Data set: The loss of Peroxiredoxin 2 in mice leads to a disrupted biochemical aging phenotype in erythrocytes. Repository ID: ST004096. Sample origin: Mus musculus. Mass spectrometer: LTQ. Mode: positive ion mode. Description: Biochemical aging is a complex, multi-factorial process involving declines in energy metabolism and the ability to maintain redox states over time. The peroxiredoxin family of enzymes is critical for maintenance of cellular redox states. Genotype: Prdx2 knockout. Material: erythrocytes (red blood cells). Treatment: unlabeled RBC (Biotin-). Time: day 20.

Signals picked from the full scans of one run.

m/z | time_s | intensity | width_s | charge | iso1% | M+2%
285.1 | 157 | 1.4e4 | 6 | - | - | -
460.3 | 157 | 1.4e4 | 2 | 1 | 25 | 21
589.8 | 157 | 1.1e4 | 2 | - | - | -
593.9 | 157 | 9.4e3 | 3 | - | - | -
567.5 | 157 | 8.5e3 | 2 | - | - | -
656.1 | 157 | 7.7e3 | 4 | - | - | -
408.5 | 157 | 7.6e3 | 5 | - | - | -
456.2 | 158 | 4.9e4 | 3 | - | - | -
453.0 | 158 | 3.8e4 | 2 | - | - | -
223.1 | 158 | 3.7e4 | 20 | - | - | -
604.9 | 158 | 2.5e4 | 1 | - | - | -
383.3 | 158 | 2.1e4 | 3 | - | - | -
615.0 | 158 | 1.9e4 | 2 | - | - | -
406.2 | 158 | 1.9e4 | 2 | - | - | -
315.0 | 158 | 1.1e4 | 3 | - | - | -
293.1 | 158 | 9.9e3 | 3 | - | - | -
381.9 | 158 | 9.9e3 | 3 | - | - | -
596.6 | 158 | 8.5e3 | 4 | - | - | -
304.9 | 158 | 7.7e3 | 4 | - | - | -
244.9 | 158 | 5.0e4 | 3 | - | - | -
315.9 | 158 | 4.5e4 | 3 | 1 | 23 | 11
453.7 | 158 | 1.9e4 | 2 | - | - | -
300.9 | 158 | 1.8e4 | 5 | - | - | -
314.0 | 158 | 1.7e4 | 3 | - | - | -
287.0 | 158 | 1.6e4 | 5 | - | - | -
286.1 | 158 | 1.2e4 | 5 | - | - | -
313.0 | 159 | 2.0e4 | 15 | - | - | -
216.1 | 159 | 1.9e4 | 20 | - | - | -
292.1 | 159 | 1.1e4 | 2 | - | - | -
297.2 | 159 | 1.0e4 | 7 | - | - | -
306.0 | 159 | 9.1e3 | 2 | - | - | -
281.1 | 159 | 7.9e3 | 5 | - | - | -
192.1 | 159 | 1.7e4 | 6 | - | - | -
140.2 | 159 | 1.2e4 | 3 | - | - | -
268.1 | 160 | 2.3e4 | 3 | - | - | -
160.2 | 160 | 1.9e4 | 6 | - | - | -
267.1 | 160 | 7.3e3 | 5 | - | - | -
161.1 | 160 | 1.5e4 | 8 | - | - | -
178.1 | 161 | 1.8e4 | 6 | - | - | -
349.2 | 161 | 7.9e3 | 2 | 1 | 28 | -
